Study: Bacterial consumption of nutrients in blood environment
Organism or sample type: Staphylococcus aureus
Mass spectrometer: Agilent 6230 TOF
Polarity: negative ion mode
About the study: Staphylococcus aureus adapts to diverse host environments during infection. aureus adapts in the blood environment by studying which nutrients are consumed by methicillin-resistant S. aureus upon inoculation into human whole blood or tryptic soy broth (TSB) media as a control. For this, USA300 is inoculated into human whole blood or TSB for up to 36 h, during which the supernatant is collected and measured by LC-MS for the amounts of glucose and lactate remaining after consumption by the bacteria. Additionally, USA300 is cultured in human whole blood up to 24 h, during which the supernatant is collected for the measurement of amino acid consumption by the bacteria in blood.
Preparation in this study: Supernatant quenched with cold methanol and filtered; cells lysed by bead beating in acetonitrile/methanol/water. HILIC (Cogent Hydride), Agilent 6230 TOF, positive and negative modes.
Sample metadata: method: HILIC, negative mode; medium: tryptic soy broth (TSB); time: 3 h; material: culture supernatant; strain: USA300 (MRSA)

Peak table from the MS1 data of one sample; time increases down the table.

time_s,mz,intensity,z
802,298.917,7.4e3,-
802,215.870,7.4e3,-
802,314.925,6.0e3,-
803,136.887,1.2e4,-
803,236.962,1.1e4,-
803,154.908,7.3e3,-
803,63.985,7.1e3,-
803,222.904,6.4e3,-
804,111.870,8.1e3,-
804,174.977,6.4e3,-
805,985.461,7.9e3,2
807,198.944,1.0e4,-
807,186.916,7.1e3,-
808,1050.982,8.5e3,1
808,1021.654,7.8e3,-
808,407.168,6.3e3,-
808,314.934,6.1e3,-
809,1037.985,7.8e3,-
811,1051.483,9.5e3,1
812,111.867,8.4e3,-
812,137.005,6.7e3,-
812,314.927,6.4e3,-
815,198.949,6.6e3,-
817,222.900,6.7e3,-
819,296.975,1.1e4,-
819,218.962,9.2e3,-
819,232.932,6.4e3,-
820,298.913,6.9e3,-
821,270.951,7.9e3,-
823,145.923,6.6e3,-
823,197.023,6.6e3,-
824,246.929,1.7e4,-
824,154.905,7.1e3,-
825,136.888,9.9e3,-
825,111.857,9.7e3,-
826,374.922,1.7e4,1
826,252.983,7.9e3,-
827,1021.630,8.9e3,-
827,298.908,7.9e3,-
829,296.909,1.2e4,-
829,163.896,1.0e4,-
833,90.130,1.2e4,-
833,212.963,8.9e3,-
834,1037.984,7.2e3,-
837,1021.664,8.3e3,-
839,90.136,1.2e4,-
839,197.026,7.1e3,-
839,171.064,6.3e3,-
845,315.833,1.2e4,-
845,174.981,9.2e3,-
845,298.905,7.5e3,-
845,241.825,6.4e3,-
847,288.859,6.3e3,-
848,286.862,7.5e3,-
850,153.867,1.0e4,-
851,296.907,1.3e4,-
851,154.898,6.9e3,-
853,256.822,8.4e3,-
855,330.920,1.2e4,-
855,212.965,7.3e3,-
857,176.826,6.4e3,-
861,167.835,1.0e4,-
861,1038.001,7.2e3,-
861,340.926,6.8e3,-
863,174.978,8.0e3,-
863,154.899,6.2e3,-
872,357.026,8.4e3,-
873,155.866,7.4e3,-
873,212.963,7.2e3,-
876,246.927,1.4e4,-
876,218.960,1.1e4,-
877,1037.999,6.3e3,-
878,357.017,7.6e3,-
882,116.928,1.3e4,-
886,1021.632,8.3e3,-
890,154.896,6.8e3,-
890,1037.993,6.4e3,-
890,267.848,6.1e3,-
891,137.006,7.1e3,-
892,131.956,6.5e3,-
893,1021.655,8.5e3,-
894,406.902,6.6e3,-
896,169.833,1.4e4,-
899,154.891,6.3e3,-
902,111.870,1.0e4,-
905,154.894,6.7e3,-
906,298.904,6.6e3,-
908,286.863,8.3e3,-
908,269.130,8.0e3,-
909,135.970,3.6e4,-
909,1037.996,7.4e3,-
911,357.015,6.9e3,-
911,239.828,6.2e3,-
913,90.134,1.2e4,-
914,164.933,9.0e3,-
914,212.964,6.3e3,-
915,1021.634,8.2e3,-
919,296.904,1.2e4,-
920,174.982,1.0e4,-
923,197.807,2.9e4,-
